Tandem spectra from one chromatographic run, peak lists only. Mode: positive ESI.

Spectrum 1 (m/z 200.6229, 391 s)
<peaks>
81.0694 [0.298],
131.0061 [0.545],
133.0329 [0.344],
149.0140 [0.197],
167.0267 [1.000],
168.0206 [0.276],
179.0045 [0.258],
189.1093 [0.082],
189.2007 [0.283],
190.0441 [0.333],
198.1255 [0.452]
</peaks>

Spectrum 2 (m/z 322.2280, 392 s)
<peaks>
125.1357 [0.331],
131.0033 [0.257],
149.0081 [0.211],
152.0096 [0.241],
167.0209 [0.328],
179.1394 [0.226],
196.0742 [0.334],
197.0438 [0.167],
197.1905 [0.306],
205.0722 [0.675],
211.1979 [0.337],
215.1358 [0.164],
217.1324 [0.430],
219.0727 [0.306],
223.0427 [0.269],
232.9346 [0.276],
237.1273 [0.406],
241.0612 [0.412],
241.9345 [0.263],
254.8748 [0.170],
257.1363 [0.232],
271.1600 [0.235],
277.0999 [0.282],
279.0832 [0.161],
283.1688 [0.306],
283.2964 [0.146],
285.1689 [0.214],
285.2583 [0.192],
286.2458 [0.328],
287.2431 [0.186],
299.9032 [0.288],
303.1811 [0.904],
305.1452 [0.248],
305.2508 [0.279],
322.2253 [1.000]
</peaks>

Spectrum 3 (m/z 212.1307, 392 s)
<peaks>
81.0763 [0.273],
84.9576 [0.122],
109.1053 [0.406],
112.9909 [0.153],
118.9993 [0.153],
130.9998 [0.690],
131.0437 [0.049],
149.0155 [1.000],
167.0217 [0.744],
167.0445 [0.125],
167.1165 [0.090],
174.9262 [0.129],
175.0577 [0.138],
184.9336 [0.157],
185.0442 [0.095],
185.9716 [0.086],
189.0485 [0.178],
189.1128 [0.183],
191.9379 [0.110],
198.1088 [0.043],
200.0982 [0.235],
201.9611 [0.237]
</peaks>

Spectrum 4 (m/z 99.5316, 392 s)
<peaks>
79.0184 [0.234],
87.0069 [0.181],
88.0222 [1.000],
88.0547 [0.039],
97.0294 [0.364]
</peaks>

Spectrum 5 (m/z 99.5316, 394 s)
<peaks>
79.0172 [0.387],
88.0247 [1.000],
90.0199 [0.127],
91.0291 [0.177],
96.0399 [0.040],
97.0294 [0.781]
</peaks>

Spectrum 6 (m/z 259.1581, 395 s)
<peaks>
85.1023 [0.327],
140.0432 [0.447],
141.8409 [0.080],
173.0114 [0.385],
182.9386 [0.089],
223.0535 [0.637],
234.9263 [0.376],
237.0524 [0.075],
259.1582 [1.000]
</peaks>

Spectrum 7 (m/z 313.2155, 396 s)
<peaks>
97.0641 [0.050],
131.0063 [0.123],
137.1296 [0.140],
161.0651 [0.161],
189.0466 [0.116],
216.0642 [0.125],
226.0681 [0.223],
228.0651 [0.068],
233.0681 [0.088],
243.1752 [0.085],
244.0634 [0.205],
248.9492 [0.193],
268.9444 [0.140],
294.2463 [0.100],
305.0803 [0.023],
306.8885 [0.120],
307.1736 [0.082],
311.2036 [0.547],
311.2509 [0.151],
313.2167 [1.000]
</peaks>

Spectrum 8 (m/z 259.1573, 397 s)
<peaks>
140.0399 [1.000],
213.0450 [0.107],
216.1242 [0.205],
219.0671 [0.322],
224.0525 [0.317],
232.8591 [0.375],
237.0659 [0.379],
242.9529 [0.312],
254.9368 [0.237]
</peaks>

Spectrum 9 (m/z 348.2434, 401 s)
<peaks>
85.1007 [0.073],
93.0693 [0.116],
109.0971 [0.063],
111.0789 [0.061],
112.0298 [0.074],
140.0355 [0.078],
149.0804 [0.086],
168.0318 [0.045],
191.1885 [0.075],
205.0294 [0.075],
205.0703 [0.079],
214.0823 [0.066],
216.0763 [0.106],
216.8878 [0.048],
223.0443 [0.099],
230.1345 [0.083],
245.8672 [0.078],
250.0577 [0.045],
255.1248 [0.061],
255.2283 [0.052],
265.1526 [0.052],
272.8954 [0.046],
293.1727 [0.095],
299.0686 [0.058],
305.7720 [0.064],
308.0786 [0.059],
311.1895 [0.463],
312.1891 [0.121],
315.1000 [0.058],
329.2016 [0.204],
330.3864 [0.064],
330.8988 [0.086],
331.2097 [0.051],
332.2104 [0.045],
338.8867 [0.049],
348.2423 [1.000]
</peaks>

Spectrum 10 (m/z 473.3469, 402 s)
<peaks>
118.0828 [0.215],
142.0923 [0.273],
191.7926 [0.291],
203.1826 [0.206],
205.0371 [0.242],
224.9306 [0.370],
240.9574 [0.345],
256.2393 [0.215],
284.1862 [0.260],
288.8958 [0.218],
305.1146 [0.297],
329.1544 [0.300],
348.2470 [0.651],
348.7424 [0.303],
355.1585 [0.194],
367.1198 [0.352],
376.2077 [0.294],
379.1912 [0.273],
386.1964 [0.212],
387.8975 [0.176],
405.1852 [0.403],
409.2844 [0.233],
412.7540 [0.451],
415.8312 [0.227],
428.8363 [0.236],
428.8997 [0.167],
433.2680 [0.185],
435.4860 [0.330],
438.2062 [0.291],
447.0452 [0.285],
454.1336 [0.239],
456.2112 [0.200],
457.2015 [0.209],
471.2661 [0.218],
471.3132 [0.176],
473.3520 [1.000]
</peaks>

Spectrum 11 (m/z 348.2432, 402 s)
<peaks>
97.1007 [0.163],
112.0275 [0.379],
131.0002 [0.339],
139.1112 [0.167],
167.0213 [0.143],
187.0251 [0.149],
214.0729 [0.238],
223.0494 [1.000],
224.0546 [0.236],
230.1369 [0.359],
236.0549 [0.147],
239.2205 [0.122],
247.0397 [0.147],
251.8967 [0.176],
274.8945 [0.134],
282.1727 [0.078],
283.1583 [0.120],
293.1751 [0.270],
294.1889 [0.129],
299.9084 [0.220],
303.0348 [0.089],
305.2204 [0.267],
308.0793 [0.229],
309.1755 [0.165],
311.1886 [0.655],
311.2520 [0.200],
312.2614 [0.216],
314.2059 [0.125],
320.9003 [0.267],
324.8857 [0.238],
329.2018 [0.512],
329.2783 [0.176],
329.8823 [0.240],
336.8905 [0.292],
338.9139 [0.125],
348.2393 [0.483]
</peaks>

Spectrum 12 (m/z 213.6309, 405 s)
<peaks>
85.1023 [0.212],
95.0847 [0.200],
113.0921 [0.255],
116.0236 [0.153],
121.1046 [0.394],
131.0035 [1.000],
133.0335 [0.181],
149.0117 [0.387],
149.0447 [0.048],
163.1577 [0.184],
166.9843 [0.169],
167.0250 [0.589],
168.0902 [0.198],
169.1583 [0.360],
174.0644 [0.277],
185.0332 [0.157],
191.0330 [0.129],
193.0602 [0.165],
193.1211 [0.976],
195.1224 [0.184],
202.1203 [0.998],
208.1047 [0.243],
212.0710 [0.162],
212.0896 [0.282]
</peaks>

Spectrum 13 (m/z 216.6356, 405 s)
<peaks>
95.8683 [0.169],
97.1014 [0.228],
109.0949 [0.190],
111.1148 [0.249],
131.0031 [0.451],
134.9962 [0.214],
149.0132 [0.300],
153.0041 [0.258],
156.0495 [0.267],
160.9269 [0.113],
161.0728 [0.294],
167.0235 [1.000],
174.0594 [0.240],
188.1021 [0.065],
188.8533 [0.045],
196.1222 [0.228],
199.0731 [0.326],
205.1287 [0.398],
215.0874 [0.638]
</peaks>

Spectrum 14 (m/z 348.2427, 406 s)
<peaks>
97.0975 [0.035],
114.9981 [0.027],
115.1124 [0.032],
121.1046 [0.054],
135.1170 [0.052],
167.0209 [0.078],
208.1587 [0.034],
215.0805 [0.031],
220.2148 [0.033],
223.0482 [0.102],
224.0588 [0.032],
230.1340 [0.046],
237.2227 [0.073],
239.1416 [0.042],
245.1604 [0.028],
259.1245 [0.029],
263.8766 [0.028],
276.1146 [0.028],
288.8936 [0.029],
293.1781 [0.056],
294.1808 [0.052],
308.9070 [0.032],
311.1911 [0.411],
311.2549 [0.030],
312.0140 [0.027],
312.1835 [0.042],
313.1963 [0.046],
315.2422 [0.026],
318.1994 [0.027],
329.1999 [0.143],
329.2638 [0.027],
330.1979 [0.033],
336.8891 [0.033],
339.7029 [0.040],
343.1698 [0.026],
348.2423 [1.000]
</peaks>

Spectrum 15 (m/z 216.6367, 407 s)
<peaks>
112.9950 [0.465],
131.0033 [0.743],
133.0311 [0.465],
141.0508 [0.486],
149.0157 [1.000],
149.1293 [0.437],
156.0578 [0.333],
187.1112 [0.736],
193.0398 [0.583],
196.1147 [0.868],
203.9727 [0.715],
204.1172 [0.687],
205.1325 [0.854]
</peaks>

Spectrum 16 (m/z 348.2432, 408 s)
<peaks>
159.0492 [0.831],
168.0502 [0.694],
192.9800 [0.621],
205.0742 [0.847],
245.8516 [0.694],
252.8729 [1.000],
270.8867 [0.532],
272.9375 [0.403],
282.9080 [0.653],
288.9806 [0.653],
290.8962 [0.613],
292.9125 [0.452],
304.8243 [0.323],
327.1883 [0.629],
329.2606 [0.670],
333.1675 [0.702],
344.2213 [0.145],
346.1992 [0.557]
</peaks>

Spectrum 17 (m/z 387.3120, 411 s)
<peaks>
95.0870 [0.279],
102.0909 [0.299],
109.0966 [0.078],
125.0962 [0.357],
131.0592 [0.282],
131.0930 [0.241],
132.0749 [0.228],
223.0519 [0.395],
239.2335 [0.623],
251.1893 [0.051],
252.9394 [0.377],
267.2460 [0.180],
276.9362 [0.259],
299.1763 [0.275],
300.8882 [0.241],
301.1905 [0.170],
326.8330 [0.197],
327.8789 [0.269],
328.9158 [0.078],
330.8473 [0.282],
332.8591 [0.326],
335.2254 [0.129],
352.8634 [0.279],
352.8997 [0.105],
358.3579 [0.361],
361.1707 [0.255],
363.7956 [0.252],
366.8911 [0.252],
370.8799 [0.177],
385.2285 [0.255],
387.3155 [1.000]
</peaks>

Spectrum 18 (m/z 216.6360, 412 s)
<peaks>
81.0732 [0.575],
107.0855 [0.794],
109.1068 [0.781],
110.1033 [0.685],
131.0012 [0.569],
149.0164 [1.000],
171.0348 [0.445],
178.1071 [0.808],
189.0423 [0.596],
189.8816 [0.123],
192.1176 [0.802],
196.1264 [0.644],
196.7974 [0.158],
197.1161 [0.671],
198.9539 [0.637],
199.0589 [0.767],
205.1287 [0.753]
</peaks>

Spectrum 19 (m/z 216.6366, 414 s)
<peaks>
129.0103 [0.632],
131.0009 [0.841],
131.0271 [0.104],
134.9964 [0.632],
135.1292 [0.507],
143.9041 [0.153],
149.0128 [1.000],
173.9306 [0.555],
177.1680 [0.292],
182.1187 [0.667],
184.1104 [0.771],
185.0336 [0.604],
192.1256 [0.812],
206.1174 [0.688]
</peaks>

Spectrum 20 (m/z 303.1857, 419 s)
<peaks>
181.0556 [0.029],
185.0353 [0.016],
203.0927 [0.017],
249.9376 [0.015],
251.1847 [0.007],
257.2242 [0.014],
258.2353 [0.010],
267.1617 [0.120],
268.0803 [0.011],
268.1685 [0.029],
283.9015 [0.024],
285.1750 [0.215],
286.1740 [0.013],
290.0569 [0.030],
300.3743 [0.009],
301.2129 [0.030],
303.1840 [1.000]
</peaks>

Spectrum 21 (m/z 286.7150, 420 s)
<peaks>
229.2219 [0.728],
250.9413 [0.693],
255.2323 [0.637],
262.9186 [1.000],
266.9566 [0.205],
267.1570 [0.762],
267.9303 [0.648],
269.1413 [0.795],
275.2032 [0.830],
277.0886 [0.477],
277.9020 [0.864],
285.1769 [0.523]
</peaks>

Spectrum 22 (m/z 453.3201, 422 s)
<peaks>
133.0889 [0.016],
189.0486 [0.071],
211.9580 [0.078],
271.8483 [0.063],
287.1643 [0.093],
321.1136 [0.044],
359.8678 [0.089],
370.2807 [0.044],
379.1737 [0.047],
402.3705 [0.084],
408.9698 [0.075],
446.1566 [0.063],
451.3077 [0.061],
453.3186 [1.000]
</peaks>

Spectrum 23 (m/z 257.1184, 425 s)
<peaks>
95.0850 [0.767],
97.0822 [0.518],
114.1372 [0.405],
128.9678 [0.179],
131.0122 [0.223],
144.1304 [0.328],
163.1519 [0.252],
183.1794 [0.164],
188.0417 [0.237],
190.0054 [0.434],
195.1728 [0.244],
202.0184 [0.226],
205.0365 [0.226],
212.1397 [0.376],
215.0686 [0.310],
226.0693 [0.307],
229.0739 [0.259],
230.1517 [0.354],
235.0928 [0.299],
236.0572 [0.157],
237.2023 [0.369],
238.0727 [0.409],
239.1516 [0.204],
240.2357 [0.255],
241.1141 [0.332],
244.0861 [0.445],
245.1597 [0.456],
248.1092 [1.000],
254.0659 [0.244]
</peaks>

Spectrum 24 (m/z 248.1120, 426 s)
<peaks>
85.1016 [0.263],
95.0896 [0.317],
123.1106 [0.216],
124.0842 [0.243],
131.0031 [0.837],
149.0074 [0.272],
165.1580 [0.068],
167.8436 [0.035],
190.0363 [0.207],
194.1336 [0.216],
203.1249 [0.580],
212.1384 [1.000],
213.1052 [0.364],
220.0670 [0.186],
221.2238 [0.228],
227.0798 [0.225],
229.0835 [0.251],
236.1541 [0.311],
239.2334 [0.142]
</peaks>

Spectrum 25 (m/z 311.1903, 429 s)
<peaks>
123.8910 [0.008],
216.0747 [0.033],
223.9233 [0.041],
235.1078 [0.031],
273.1390 [0.029],
287.1467 [0.021],
292.9272 [0.059],
293.1835 [0.145],
294.1886 [0.136],
295.1985 [0.049],
309.1336 [0.024],
311.1898 [1.000]
</peaks>

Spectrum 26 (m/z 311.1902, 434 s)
<peaks>
97.1014 [0.191],
114.0846 [0.027],
128.9811 [0.137],
163.9581 [0.119],
169.0143 [0.020],
186.1153 [0.191],
195.1243 [0.221],
204.1278 [0.092],
233.2315 [0.059],
235.1704 [0.099],
239.1580 [0.129],
251.1273 [0.147],
256.9251 [0.152],
269.1225 [0.152],
273.8973 [0.137],
279.2330 [0.095],
281.1830 [0.068],
282.9520 [0.080],
291.9085 [0.105],
293.1732 [0.102],
293.8988 [0.168],
294.9195 [0.050],
299.2083 [0.086],
301.9013 [0.080],
307.8980 [0.122],
311.1940 [1.000]
</peaks>

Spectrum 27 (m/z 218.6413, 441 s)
<peaks>
93.0805 [0.233],
121.1053 [0.157],
131.0011 [0.273],
137.0109 [0.195],
149.0084 [0.322],
151.0455 [0.127],
151.1512 [0.167],
153.1363 [0.191],
158.9968 [0.174],
167.0222 [1.000],
167.1216 [0.072],
182.1172 [0.275],
191.2034 [0.051],
198.1259 [0.305],
207.1306 [0.735],
207.8997 [0.042],
217.0975 [0.174]
</peaks>

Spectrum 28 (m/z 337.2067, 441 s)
<peaks>
178.8333 [0.020],
207.0681 [0.065],
209.1700 [0.086],
245.1039 [0.103],
251.1346 [0.121],
272.2973 [0.038],
301.1700 [0.077],
303.2077 [0.022],
310.9116 [0.079],
319.1931 [0.539],
320.1956 [0.022],
321.1969 [0.035],
321.2310 [0.168],
331.7429 [0.046],
337.2051 [1.000]
</peaks>

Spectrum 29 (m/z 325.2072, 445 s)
<peaks>
242.1137 [0.042],
257.8582 [0.019],
259.1758 [0.032],
269.1415 [0.041],
291.1720 [0.035],
292.9359 [0.011],
295.2092 [0.041],
301.1688 [0.035],
307.1926 [0.112],
308.0969 [0.051],
308.1941 [0.027],
308.8973 [0.059],
310.2665 [0.018],
313.1426 [0.042],
313.1831 [0.032],
316.9393 [0.026],
321.2193 [0.035],
322.8670 [0.036],
325.2050 [1.000]
</peaks>

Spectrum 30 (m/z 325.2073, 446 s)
<peaks>
96.8852 [0.012],
151.1102 [0.012],
179.0379 [0.012],
231.0870 [0.016],
232.0813 [0.040],
240.1952 [0.032],
249.2654 [0.051],
267.2706 [0.049],
278.8969 [0.038],
292.1893 [0.047],
300.8745 [0.038],
302.8409 [0.060],
307.1586 [0.043],
307.1977 [0.116],
307.3009 [0.036],
308.2044 [0.049],
309.2131 [0.036],
325.2068 [1.000]
</peaks>

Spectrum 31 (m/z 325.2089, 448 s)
<peaks>
185.0074 [0.065],
245.1063 [0.177],
254.0827 [0.038],
267.1231 [0.065],
267.2699 [0.046],
277.1098 [0.098],
278.9444 [0.016],
283.2597 [0.036],
288.1701 [0.101],
297.1231 [0.067],
303.1735 [0.069],
307.1900 [0.125],
309.1929 [0.057],
310.9519 [0.057],
325.2082 [1.000]
</peaks>

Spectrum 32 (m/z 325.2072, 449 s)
<peaks>
98.9853 [0.166],
175.1234 [0.086],
191.0962 [0.086],
231.0942 [0.147],
254.9326 [0.069],
259.1829 [0.094],
273.1613 [0.027],
277.0946 [0.059],
283.2653 [0.106],
301.1721 [0.113],
307.1971 [0.082],
308.2000 [0.143],
310.2711 [0.025],
312.1714 [0.068],
323.2138 [0.092],
325.2036 [1.000]
</peaks>

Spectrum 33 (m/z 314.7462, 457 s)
<peaks>
143.0804 [0.104],
143.8514 [0.067],
149.0571 [0.097],
206.0946 [0.398],
253.2448 [0.238],
257.2506 [0.505],
267.2276 [0.201],
279.1411 [0.257],
291.0698 [0.275],
295.1955 [0.781],
296.1929 [0.230],
297.3250 [0.190],
300.9579 [0.320],
303.2410 [0.323],
313.0099 [0.093],
313.2071 [1.000]
</peaks>

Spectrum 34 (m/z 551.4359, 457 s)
<peaks>
87.0455 [0.021],
95.0878 [0.030],
102.0677 [0.030],
117.0931 [0.022],
133.0859 [0.032],
162.9118 [0.029],
174.0729 [0.026],
177.1103 [0.053],
224.1086 [0.023],
257.2477 [0.063],
258.2465 [0.026],
275.2581 [0.054],
293.1766 [0.023],
295.1958 [0.201],
313.2047 [0.333],
314.2025 [0.077],
315.2136 [0.024],
315.2884 [0.021],
321.0625 [0.026],
331.2150 [1.000],
332.2178 [0.307],
333.2288 [0.029],
349.2267 [0.101],
372.0920 [0.021],
422.3484 [0.039],
429.1764 [0.025],
507.2804 [0.020],
523.5492 [0.036],
541.4571 [0.039],
549.3821 [0.025],
551.4354 [0.198]
</peaks>

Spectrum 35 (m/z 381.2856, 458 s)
<peaks>
103.0911 [0.093],
191.1768 [0.253],
242.9421 [0.531],
314.2003 [0.294],
321.1137 [0.608],
331.2149 [1.000],
359.2846 [0.093],
379.2232 [0.526],
379.3399 [0.438]
</peaks>

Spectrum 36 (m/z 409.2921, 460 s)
<peaks>
131.0227 [0.076],
175.1711 [0.038],
183.0589 [0.036],
192.1341 [0.023],
223.9265 [0.082],
236.1635 [0.107],
247.8275 [0.020],
250.1868 [0.065],
251.3082 [0.023],
252.1752 [0.045],
253.1735 [0.067],
266.1975 [0.123],
312.0021 [0.020],
331.2970 [0.078],
339.2164 [0.081],
409.2914 [1.000]
</peaks>

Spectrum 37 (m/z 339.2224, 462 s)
<peaks>
235.0842 [0.115],
269.7100 [0.043],
269.8029 [0.032],
270.0258 [0.027],
271.0159 [0.020],
293.1750 [0.099],
311.2910 [0.093],
320.2655 [0.114],
321.2088 [0.594],
323.2330 [0.111],
336.1794 [0.064],
339.2174 [1.000]
</peaks>

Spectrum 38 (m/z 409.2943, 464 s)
<peaks>
189.0019 [0.118],
236.1646 [0.193],
250.1779 [0.162],
299.9758 [0.018],
312.2282 [0.030],
321.2081 [0.084],
336.6961 [0.030],
345.2402 [0.089],
352.2059 [0.056],
364.1463 [0.115],
389.3033 [0.061],
407.0956 [0.152],
407.2950 [0.164],
407.3344 [0.372],
409.2896 [1.000]
</peaks>

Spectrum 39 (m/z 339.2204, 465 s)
<peaks>
253.1619 [0.054],
296.1537 [0.028],
319.2086 [0.026],
320.3062 [0.044],
321.2102 [0.175],
322.2167 [0.044],
337.1119 [0.075],
337.1783 [0.053],
337.2119 [0.060],
339.2212 [1.000]
</peaks>

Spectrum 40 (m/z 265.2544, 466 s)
<peaks>
109.1029 [0.961],
163.0737 [0.520],
165.1682 [0.526],
195.1656 [0.071],
217.1239 [0.539],
218.9380 [1.000]
</peaks>

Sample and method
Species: Homo sapiens
Mass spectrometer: maXis
Sample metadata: clinical group: healthy; material: facial skin swab; method: C18 reverse phase, ESI positive, maXis; extract: ethanol-water 1:1
Dataset: Shiseido skin samples
